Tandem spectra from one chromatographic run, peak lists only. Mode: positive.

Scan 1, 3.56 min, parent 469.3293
[95.0508 (13)  123.0368 (13)  129.0708 (11)  141.0659 (12)  148.8128 (12)  152.9484 (14)  168.0087 (12)  175.0476 (12)  179.0377 (23)  182.0644 (11)  183.0996 (12)  193.0873 (13)  199.0303 (12)  219.0547 (12)  241.0989 (20)  268.0854 (14)  273.0970 (11)  302.0338 (12)  304.1019 (12)  309.9912 (12)  323.1864 (13)  324.0634 (15)  326.1516 (13)  333.0009 (13)  351.6881 (12)  355.1485 (14)  381.2154 (14)  401.6704 (13)  417.2567 (11)  419.2305 (14)  432.2374 (12)  442.6713 (11)  466.2512 (16)  466.2867 (18)  467.2202 (18)  467.2961 (100)]

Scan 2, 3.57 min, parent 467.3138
[161.0613 (12)  166.1106 (12)  167.0676 (17)  175.1135 (13)  187.1119 (13)  191.1043 (18)  209.1210 (12)  211.1041 (14)  219.1195 (14)  219.2049 (13)  222.0804 (13)  233.1179 (12)  247.0632 (14)  249.1098 (24)  258.1892 (13)  270.1193 (13)  277.0972 (14)  297.1019 (14)  318.1408 (21)  323.1418 (22)  331.8798 (15)  339.1344 (19)  349.1683 (15)  353.0367 (14)  357.2141 (14)  363.1773 (19)  366.0993 (13)  368.1964 (13)  372.7619 (13)  382.9658 (13)  393.1867 (13)  409.2317 (14)  448.0887 (13)  464.2682 (20)  465.2492 (42)  465.2811 (100)]

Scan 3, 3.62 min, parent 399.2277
[107.0435 (68)  135.0783 (63)  137.0986 (100)  149.0583 (52)  157.0487 (54)  159.0400 (57)  170.0139 (54)  182.1560 (53)  198.0436 (55)  205.0852 (56)  208.1441 (63)  210.1012 (53)  213.1084 (55)  224.1053 (53)  228.1629 (53)  251.1590 (57)  267.1030 (53)  289.1406 (54)  290.0786 (53)  293.1130 (58)  297.0886 (76)  310.1423 (55)  315.1950 (53)  322.1610 (76)  327.1411 (56)  333.2057 (93)  363.2522 (59)  370.7290 (62)  378.2960 (59)  379.2787 (75)  380.2065 (53)  386.1936 (58)  388.6768 (54)  389.2145 (67)  396.2694 (63)  397.1725 (78)]

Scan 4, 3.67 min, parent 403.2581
[103.0343 (20)  110.0686 (23)  117.0701 (21)  118.0712 (20)  121.0652 (20)  127.1051 (25)  129.0644 (20)  139.0786 (21)  143.0682 (20)  150.9694 (21)  168.0841 (29)  177.0972 (24)  195.1033 (23)  197.0622 (21)  202.0970 (21)  208.0842 (24)  220.0903 (25)  229.1232 (27)  249.1483 (23)  258.0749 (22)  260.0992 (20)  262.1314 (31)  266.0280 (20)  271.1251 (21)  272.1385 (23)  289.1411 (22)  308.8056 (24)  311.1318 (23)  327.1992 (31)  327.8763 (24)  344.2100 (22)  347.1661 (20)  351.1185 (23)  369.1451 (21)  400.2174 (33)  401.2259 (100)]

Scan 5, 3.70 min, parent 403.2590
[52.9044 (21)  111.0835 (27)  119.0420 (25)  122.0658 (25)  125.0184 (20)  126.0306 (22)  149.0635 (22)  155.0852 (21)  161.1452 (25)  167.1361 (21)  177.0522 (20)  179.0463 (23)  189.0611 (25)  203.0714 (19)  216.9254 (19)  217.1101 (22)  219.1262 (19)  225.0630 (19)  225.0840 (20)  238.1166 (19)  240.0643 (21)  241.1013 (25)  245.1535 (23)  259.0894 (19)  259.1727 (19)  265.1591 (23)  272.1364 (23)  303.1218 (22)  305.1311 (20)  318.1561 (25)  342.1090 (20)  349.1304 (21)  379.1410 (19)  392.9025 (19)  401.1872 (35)  401.2292 (100)]

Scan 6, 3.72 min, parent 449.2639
[149.0199 (12)  150.0444 (12)  161.0317 (15)  164.0354 (16)  181.0785 (20)  183.1005 (13)  205.0796 (14)  215.0949 (13)  219.1038 (12)  231.0977 (14)  237.1077 (12)  248.0656 (13)  251.1251 (12)  255.1618 (12)  261.1092 (18)  275.1357 (17)  275.1674 (16)  293.1378 (16)  302.1667 (12)  331.0879 (12)  333.1252 (12)  344.1219 (14)  345.1685 (12)  349.1308 (23)  349.1786 (18)  350.1577 (12)  357.8252 (14)  367.7019 (14)  368.1561 (12)  374.6755 (12)  375.1617 (12)  379.3894 (13)  403.2002 (22)  431.1934 (13)  446.2139 (18)  447.2369 (100)]

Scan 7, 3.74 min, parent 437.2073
[121.0621 (25)  155.0707 (18)  165.0981 (18)  167.0652 (18)  169.0951 (20)  173.0971 (23)  181.0841 (17)  189.0878 (17)  190.9899 (17)  195.0997 (17)  219.1066 (20)  221.0692 (18)  221.2675 (17)  224.1056 (19)  233.1161 (54)  243.1021 (18)  261.1117 (38)  277.1883 (20)  282.8979 (20)  287.0883 (21)  291.1159 (47)  293.1369 (25)  294.1578 (18)  303.1528 (24)  305.1323 (53)  319.1266 (16)  348.6778 (17)  349.1610 (22)  350.7356 (20)  357.2003 (36)  383.1511 (16)  434.2220 (33)  434.2591 (39)  435.1686 (16)  435.2361 (74)  435.2608 (100)]

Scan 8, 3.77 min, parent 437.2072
[97.0268 (18)  123.0839 (19)  129.0716 (17)  139.0063 (18)  143.0700 (20)  147.0807 (18)  156.1430 (19)  167.0697 (24)  184.1173 (19)  193.0820 (23)  198.0838 (20)  209.0821 (17)  216.1208 (19)  244.0711 (19)  249.1396 (18)  252.0963 (18)  261.1064 (26)  264.1400 (17)  267.0782 (19)  291.1240 (60)  292.1273 (28)  303.1613 (23)  305.1334 (27)  306.1423 (19)  339.1681 (18)  350.2067 (20)  351.2464 (20)  357.1951 (25)  359.1958 (20)  361.1951 (23)  364.1510 (22)  371.2175 (22)  415.1524 (17)  434.2580 (35)  435.2349 (60)  435.2680 (100)]

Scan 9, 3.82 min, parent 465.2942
[141.0904 (10)  143.0686 (13)  148.0501 (10)  171.9975 (11)  193.0885 (10)  209.1137 (16)  225.1114 (11)  233.1062 (13)  236.1040 (12)  255.1240 (10)  277.0918 (10)  279.1165 (22)  281.0981 (14)  288.1513 (11)  312.1304 (11)  321.1382 (14)  322.1375 (12)  333.1300 (10)  341.2344 (10)  347.2517 (10)  352.1308 (10)  357.1649 (10)  372.1804 (11)  373.1571 (15)  379.2836 (16)  381.6880 (10)  387.1552 (14)  389.2006 (15)  405.2231 (10)  411.2893 (10)  412.2503 (12)  417.2283 (11)  462.2353 (17)  462.2507 (12)  463.2230 (47)  463.2651 (100)]

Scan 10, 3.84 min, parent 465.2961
[106.8548 (11)  129.0876 (9)  149.0179 (9)  167.0634 (15)  219.0975 (9)  223.0325 (9)  241.1084 (12)  251.0848 (9)  256.1201 (9)  260.1356 (11)  271.1459 (15)  276.0237 (8)  279.0836 (9)  289.1389 (13)  293.0933 (9)  295.1145 (13)  301.1361 (12)  317.1217 (9)  347.1490 (9)  347.2555 (18)  361.1693 (13)  363.1782 (18)  365.1648 (15)  367.0697 (9)  379.2814 (13)  387.1489 (10)  388.1208 (12)  391.1821 (8)  393.1682 (9)  417.2216 (9)  423.1704 (9)  423.2032 (9)  424.7233 (9)  426.7392 (11)  430.1579 (9)  463.2627 (100)]

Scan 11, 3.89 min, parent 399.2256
[97.0289 (33)  167.1419 (31)  183.1063 (32)  188.9195 (31)  194.1298 (36)  198.1064 (38)  217.0230 (46)  218.1031 (30)  219.1358 (32)  225.9245 (35)  235.1231 (34)  237.1543 (49)  238.1451 (61)  240.1422 (32)  241.0497 (37)  251.0911 (34)  275.1417 (36)  287.0988 (36)  289.1423 (30)  302.0637 (38)  305.2191 (39)  309.1741 (43)  309.2581 (36)  319.1889 (100)  320.1876 (58)  323.1768 (38)  325.1772 (39)  333.2079 (32)  338.0370 (33)  343.1526 (43)  343.2300 (31)  354.8736 (34)  363.2350 (34)  383.1321 (33)  397.2043 (57)  397.2526 (47)]

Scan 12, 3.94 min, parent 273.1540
[76.1015 (64)  133.0192 (61)  135.0049 (72)  136.9773 (60)  139.0720 (55)  141.9616 (53)  147.0807 (56)  158.9655 (54)  160.0335 (60)  162.9695 (75)  165.0925 (54)  167.9840 (61)  171.0619 (56)  175.1409 (53)  185.0717 (79)  188.0369 (59)  193.0829 (62)  197.0237 (64)  201.0494 (56)  201.1567 (53)  207.1902 (56)  207.2217 (53)  210.1076 (83)  213.1210 (60)  216.0915 (59)  217.0901 (59)  221.8837 (57)  235.0778 (74)  243.1030 (61)  245.0981 (56)  254.1206 (55)  254.2951 (79)  257.9990 (60)  264.0915 (55)  267.0880 (59)  271.1364 (100)]

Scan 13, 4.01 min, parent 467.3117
[53.9445 (13)  78.1021 (13)  142.0587 (13)  147.0613 (16)  191.0695 (22)  191.1025 (16)  193.0247 (16)  196.0499 (13)  215.0629 (13)  224.0912 (14)  233.1193 (14)  239.0870 (13)  249.1048 (15)  255.1206 (14)  256.1068 (15)  265.1141 (14)  267.0487 (13)  297.1668 (17)  303.6734 (13)  329.1429 (16)  333.1588 (15)  373.0828 (14)  373.4442 (13)  389.9190 (16)  391.2049 (16)  401.2299 (22)  402.0036 (15)  408.6981 (14)  419.2734 (16)  423.9026 (15)  430.7433 (15)  464.2227 (19)  464.2700 (14)  465.2041 (22)  465.2427 (62)  465.2841 (100)]

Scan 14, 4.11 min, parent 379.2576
[107.0810 (35)  149.0590 (36)  151.0761 (31)  178.1001 (33)  196.0835 (38)  196.2201 (36)  203.1229 (34)  207.1185 (31)  208.1852 (36)  209.1155 (34)  217.1194 (33)  219.1326 (45)  228.1279 (36)  233.1140 (52)  241.1266 (33)  241.1575 (36)  243.1797 (31)  245.1167 (44)  269.1966 (56)  270.1831 (32)  273.1842 (31)  279.1628 (31)  287.1692 (53)  301.2200 (59)  315.1917 (100)  316.1971 (61)  317.1697 (35)  320.2616 (34)  341.1057 (33)  344.2268 (33)  345.2438 (37)  347.0707 (34)  361.2391 (32)  363.2578 (39)  377.1971 (80)  377.2346 (99)]

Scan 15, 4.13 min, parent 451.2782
[115.0404 (18)  118.0824 (17)  119.0901 (20)  127.0719 (16)  131.0596 (19)  147.1146 (17)  169.0176 (19)  171.0802 (16)  172.0837 (19)  181.0199 (17)  207.0996 (17)  212.8916 (19)  218.1000 (17)  224.0766 (17)  231.1136 (20)  235.0962 (19)  237.1755 (17)  269.0689 (18)  269.1636 (18)  293.1383 (17)  305.1444 (19)  341.2327 (20)  359.0352 (21)  363.1809 (61)  370.1180 (18)  373.2447 (18)  378.2359 (17)  387.2560 (30)  401.2182 (27)  416.2520 (20)  424.7557 (19)  431.2400 (33)  431.2850 (17)  433.2562 (23)  435.2323 (19)  449.2492 (100)]

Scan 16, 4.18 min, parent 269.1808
[69.0777 (57)  107.9164 (56)  129.0804 (56)  151.1089 (90)  158.9702 (73)  161.1276 (56)  163.1076 (100)  168.0611 (62)  177.0603 (75)  183.0358 (64)  188.0802 (65)  191.1133 (72)  192.0719 (59)  194.0820 (69)  195.1373 (59)  203.1254 (60)  204.0880 (58)  207.0723 (57)  209.0816 (85)  211.1188 (63)  213.0945 (63)  213.1302 (60)  215.0860 (77)  218.0642 (62)  219.1086 (67)  222.0937 (79)  224.1327 (62)  227.1073 (79)  227.1346 (68)  228.1174 (70)  235.1048 (62)  239.2296 (77)  240.0922 (59)  244.1048 (65)  245.0696 (63)  267.1570 (83)]

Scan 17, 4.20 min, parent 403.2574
[143.0709 (13)  151.0724 (17)  161.0546 (12)  170.0431 (13)  194.0296 (14)  197.0850 (15)  199.0145 (17)  199.0398 (16)  200.1277 (14)  208.1880 (17)  223.0707 (15)  229.0876 (21)  241.1044 (33)  258.1363 (18)  259.1316 (13)  275.1313 (24)  277.1352 (13)  289.1451 (12)  305.8864 (13)  320.1938 (13)  323.1801 (29)  324.1799 (16)  330.1293 (16)  332.1499 (14)  343.0267 (13)  350.1319 (18)  352.0036 (20)  357.1934 (14)  358.0288 (15)  362.9555 (16)  364.1203 (16)  365.6674 (15)  370.1560 (16)  385.2533 (18)  400.2159 (21)  401.2287 (100)]

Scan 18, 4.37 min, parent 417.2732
[120.0082 (49)  133.0661 (49)  137.1008 (64)  151.1165 (56)  159.0834 (60)  176.1129 (60)  181.0895 (93)  187.1075 (49)  189.0916 (51)  210.1191 (60)  215.0659 (59)  227.1322 (65)  235.0961 (50)  237.9053 (57)  238.1724 (50)  248.1261 (61)  261.1569 (53)  263.1363 (59)  287.1624 (64)  291.2368 (55)  292.1374 (62)  300.1296 (61)  305.2013 (55)  331.1525 (86)  334.1222 (60)  339.2120 (66)  355.1093 (52)  370.8456 (53)  371.1829 (74)  372.1343 (54)  374.1639 (53)  384.7107 (61)  392.8127 (53)  403.6773 (56)  415.2068 (94)  415.2921 (100)]

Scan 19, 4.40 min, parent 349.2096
[91.0541 (62)  107.0539 (61)  111.0458 (63)  135.0417 (53)  135.1596 (70)  154.9292 (58)  173.0323 (72)  181.0169 (65)  184.9902 (58)  194.9397 (72)  211.0833 (87)  220.0730 (61)  239.1281 (56)  251.0935 (57)  251.1282 (73)  252.1288 (76)  253.0871 (61)  253.3056 (57)  254.0989 (80)  269.1801 (65)  270.1042 (54)  285.1390 (57)  289.1313 (100)  291.1685 (75)  291.9363 (56)  298.1090 (59)  299.2060 (56)  300.9192 (67)  302.9419 (62)  303.1636 (61)  305.1765 (65)  307.0915 (54)  308.1280 (62)  316.1117 (56)  320.7171 (70)  347.1889 (56)]

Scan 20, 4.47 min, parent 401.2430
[101.9428 (20)  121.0656 (46)  137.0612 (22)  157.0918 (24)  161.0673 (21)  163.0381 (26)  173.1320 (22)  175.0777 (23)  185.0935 (22)  189.0315 (22)  201.1906 (20)  206.2575 (24)  223.1333 (20)  247.9319 (23)  274.8906 (23)  282.2838 (24)  283.1269 (23)  305.1423 (28)  307.1722 (21)  310.1964 (21)  317.9156 (23)  321.0705 (24)  329.1216 (21)  329.1649 (22)  336.0858 (23)  343.0896 (21)  350.0056 (22)  353.1884 (23)  361.1875 (24)  362.9368 (21)  364.2497 (22)  378.2475 (23)  380.9459 (27)  383.2057 (21)  399.1369 (23)  399.2146 (100)]

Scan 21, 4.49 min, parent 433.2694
[123.1170 (18)  163.0508 (22)  180.1081 (17)  181.9367 (18)  197.0852 (18)  203.0776 (18)  216.1149 (18)  221.0811 (18)  230.8924 (22)  241.1360 (18)  243.0525 (17)  257.0442 (20)  258.2004 (17)  263.1268 (31)  273.1086 (18)  279.1199 (19)  280.0915 (18)  282.0999 (19)  294.1067 (18)  295.1165 (17)  301.1510 (18)  306.9490 (18)  316.6644 (19)  317.7879 (18)  320.1299 (19)  323.1813 (17)  357.1373 (28)  361.1951 (21)  372.1908 (20)  390.1788 (19)  399.2398 (20)  408.6583 (19)  423.2478 (22)  430.2503 (18)  431.2378 (100)  431.2784 (23)]

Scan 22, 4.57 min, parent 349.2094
[133.0582 (18)  147.0735 (21)  151.1091 (18)  159.1110 (18)  169.0664 (24)  171.0021 (18)  191.0725 (23)  197.8822 (19)  203.0791 (18)  210.9449 (19)  210.9970 (26)  222.0200 (21)  228.1851 (18)  238.9347 (28)  247.1366 (23)  254.1143 (24)  256.0434 (23)  258.0598 (23)  259.1285 (20)  263.2126 (21)  269.0493 (21)  272.1623 (22)  281.1382 (21)  289.1724 (19)  291.1146 (32)  291.1560 (100)  302.1187 (19)  303.1561 (18)  308.0936 (25)  316.6998 (19)  325.1104 (25)  327.1401 (21)  331.1826 (20)  347.0374 (18)  347.1768 (32)  347.2140 (32)]

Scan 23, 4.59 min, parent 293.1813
[59.9737 (48)  116.9325 (41)  135.0834 (73)  149.0977 (32)  150.0176 (41)  158.9660 (34)  159.9654 (35)  160.1292 (100)  163.9386 (40)  168.0405 (42)  171.0773 (39)  177.1266 (45)  179.1291 (43)  189.0914 (34)  200.9110 (47)  207.1126 (34)  211.0661 (36)  211.1615 (41)  212.0676 (36)  214.0135 (42)  216.0562 (34)  216.9814 (46)  217.1192 (34)  220.1793 (34)  221.9219 (38)  231.0977 (37)  232.1073 (40)  234.1205 (36)  234.9311 (37)  249.2116 (34)  251.0684 (42)  261.1470 (36)  266.1486 (46)  272.1223 (36)  291.1517 (51)  291.1940 (42)]

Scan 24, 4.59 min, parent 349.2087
[95.0474 (46)  106.0743 (63)  121.0764 (73)  123.0816 (50)  135.0024 (62)  136.9725 (54)  137.9618 (62)  185.0904 (54)  200.0713 (53)  214.9169 (62)  232.1031 (72)  234.0079 (49)  243.1732 (65)  246.0520 (62)  246.9924 (56)  258.0562 (54)  271.1223 (51)  271.1813 (46)  272.1226 (60)  273.1429 (46)  287.0606 (42)  289.1585 (45)  291.1530 (100)  292.1502 (49)  299.2061 (46)  301.1234 (47)  302.1218 (46)  303.1465 (67)  307.2555 (78)  311.1991 (68)  331.2220 (50)  332.1606 (64)  347.1826 (50)  347.2125 (96)  347.2542 (62)]

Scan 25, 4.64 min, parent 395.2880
[109.0255 (37)  119.0879 (39)  144.8545 (44)  149.0542 (39)  177.1334 (44)  196.1477 (40)  201.1539 (45)  202.0920 (38)  208.0791 (38)  210.1308 (41)  235.1328 (41)  235.1664 (41)  248.0980 (50)  250.1804 (47)  263.1523 (41)  266.1360 (50)  270.9786 (49)  272.2084 (41)  275.1151 (40)  300.2401 (40)  315.2002 (40)  327.1032 (43)  344.2416 (39)  349.1574 (48)  353.2408 (39)  354.1802 (49)  356.2391 (45)  356.9080 (41)  357.1656 (58)  361.1573 (44)  375.0692 (47)  380.2433 (41)  392.2071 (59)  392.2542 (39)  393.2139 (100)  393.2573 (88)]

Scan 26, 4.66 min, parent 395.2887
[89.1191 (40)  97.9503 (41)  121.0634 (43)  139.1120 (37)  141.0668 (41)  147.1151 (41)  149.0598 (37)  185.1340 (39)  192.1096 (42)  195.0762 (40)  202.8962 (41)  216.1149 (40)  224.1322 (50)  233.9595 (40)  241.1916 (42)  256.1772 (38)  296.0311 (37)  300.2021 (41)  307.0920 (37)  307.1478 (41)  321.0400 (43)  323.1455 (37)  325.2200 (41)  331.4071 (38)  332.9885 (41)  333.2100 (54)  340.6686 (48)  351.2241 (44)  357.1486 (59)  357.2405 (43)  373.2369 (37)  375.2271 (42)  375.2773 (41)  392.2554 (69)  393.2172 (100)  393.2546 (59)]

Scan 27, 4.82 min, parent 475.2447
[95.0829 (54)  149.0987 (72)  167.0808 (56)  189.0927 (65)  237.1411 (62)  241.1001 (59)  249.1315 (56)  249.1849 (60)  263.1204 (63)  263.1624 (53)  263.9926 (65)  280.1229 (63)  293.1398 (53)  309.2384 (68)  310.0648 (62)  312.0372 (53)  338.1738 (66)  343.1873 (75)  351.1487 (62)  357.2144 (71)  373.1884 (60)  386.7842 (74)  388.2218 (60)  399.2300 (60)  402.2655 (60)  405.2603 (65)  410.1664 (100)  415.7224 (76)  429.3017 (69)  432.2093 (54)  438.1079 (57)  440.0510 (72)  442.2452 (60)  445.2130 (56)  450.3080 (78)  455.0837 (54)]

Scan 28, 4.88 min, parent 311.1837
[116.0549 (14)  121.0772 (18)  129.9260 (15)  131.8840 (16)  149.1279 (15)  157.1451 (15)  159.0115 (20)  159.0742 (14)  167.0834 (17)  172.1160 (14)  176.1545 (17)  181.0584 (20)  187.9479 (13)  190.0571 (14)  195.1467 (14)  209.1120 (13)  210.0713 (14)  217.0884 (16)  221.1977 (13)  230.9571 (23)  235.1265 (14)  243.9605 (18)  246.1067 (15)  247.0441 (14)  252.0011 (15)  253.1459 (15)  261.1446 (14)  267.0536 (14)  270.1028 (25)  273.1495 (15)  277.2097 (16)  294.1458 (17)  299.0911 (15)  301.0974 (15)  309.1268 (38)  309.1723 (100)]

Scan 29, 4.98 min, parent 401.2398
[111.0420 (12)  156.0786 (12)  163.0333 (13)  189.0536 (13)  209.1140 (15)  221.1170 (14)  226.0951 (12)  227.0536 (16)  229.1363 (14)  241.8754 (15)  245.1203 (15)  275.0758 (15)  281.0619 (13)  296.1069 (15)  297.2997 (13)  301.1446 (14)  312.1520 (12)  313.1126 (12)  314.1451 (13)  314.8827 (13)  323.1281 (13)  325.1451 (14)  326.2084 (13)  326.3411 (13)  334.2356 (14)  339.9973 (12)  344.1931 (13)  363.1990 (12)  375.2048 (13)  381.9064 (13)  385.2268 (14)  387.2487 (15)  396.1689 (18)  399.1661 (25)  399.2143 (100)  399.2717 (16)]

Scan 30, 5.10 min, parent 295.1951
[85.9508 (47)  97.1035 (46)  109.1026 (53)  130.0754 (62)  132.0528 (47)  135.0515 (43)  141.0885 (55)  141.1452 (45)  149.1323 (48)  153.0655 (57)  163.1097 (78)  164.0922 (43)  188.0893 (53)  195.9420 (48)  201.1826 (43)  210.1025 (46)  214.9178 (60)  218.0006 (53)  218.1652 (42)  230.0894 (48)  231.1682 (43)  239.0769 (42)  240.0933 (56)  250.0646 (45)  251.2460 (55)  253.1421 (46)  257.2408 (62)  261.1454 (82)  262.0234 (45)  264.0922 (45)  267.1212 (45)  273.1127 (57)  275.1158 (44)  293.1740 (47)  293.2060 (87)  293.2461 (100)]

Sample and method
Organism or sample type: Cyanobacteria
Acquired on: maXis
Preparation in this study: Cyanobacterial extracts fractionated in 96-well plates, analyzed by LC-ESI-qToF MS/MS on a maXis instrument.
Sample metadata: method: LC-ESI-qToF MS/MS, maXis
Project: Cyanobacteria
MassIVE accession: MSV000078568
